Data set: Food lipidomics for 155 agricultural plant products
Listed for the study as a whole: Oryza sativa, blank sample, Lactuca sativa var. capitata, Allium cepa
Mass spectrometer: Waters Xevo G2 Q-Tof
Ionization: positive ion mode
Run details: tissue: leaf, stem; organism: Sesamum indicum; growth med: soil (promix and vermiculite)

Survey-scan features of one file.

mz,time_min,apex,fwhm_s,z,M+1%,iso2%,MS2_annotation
798.538,3.75,1.8e3,13,-,-,-,
792.559,3.78,2.4e6,11,1,49,14,
613.480,3.78,3.2e5,7,1,42,10,C39H64O5 [M+H]+
1567.085,3.78,2.0e5,11,1,95,-,
775.533,3.78,3.1e4,7,-,-,-,
335.257,3.78,2.9e4,11,1,23,-,
757.524,3.78,1.3e4,7,-,-,-,
833.585,3.78,1.3e4,9,-,-,-,
862.571,3.78,1.1e4,9,1,46,17,
337.270,3.78,6.6e3,11,-,-,-,
780.551,3.83,4.5e5,11,1,48,14,C44H78NO8P [M+H]+
702.504,3.83,1.6e4,9,-,-,-,
747.517,3.83,1.1e4,15,1,44,-,
765.544,3.83,7.3e3,17,-,-,-,
1477.041,3.83,7.2e3,21,-,-,-,
984.656,3.83,3.8e3,16,-,-,-,
1516.049,3.83,3.7e3,13,-,-,-,
685.483,3.83,3.6e3,7,-,-,-,
1476.010,3.83,2.6e3,13,-,-,-,
932.629,3.86,5.2e5,6,1,53,-,
549.486,3.86,1.1e5,6,1,40,-,
721.500,3.86,4.7e4,6,1,42,-,
739.523,3.86,4.6e4,11,-,-,-,
935.639,3.86,2.0e4,6,-,-,-,
728.520,3.86,1.3e4,13,1,49,-,
753.550,3.86,1.2e4,6,-,-,-,
1492.054,3.86,7.4e3,13,1,41,-,
747.511,3.86,2.7e3,19,-,-,-,
769.563,3.90,6.0e4,8,-,-,-,
806.566,3.90,1.7e4,13,1,48,-,
779.547,3.90,7.4e3,11,-,-,-,
730.535,3.90,6.0e3,13,-,-,-,
850.595,3.90,3.8e3,16,-,-,-,
1519.078,3.90,1.9e3,26,-,-,-,
1479.065,3.93,2.5e4,11,1,79,41,
756.460,3.93,1.5e4,9,-,-,-,
425.798,3.93,3.1e3,8,2,74,-,
1478.020,3.93,2.1e3,11,-,-,-,
756.551,3.96,1.2e6,9,1,45,12,C42H78NO8P [M+H]+
551.501,3.96,8.3e4,9,1,38,-,
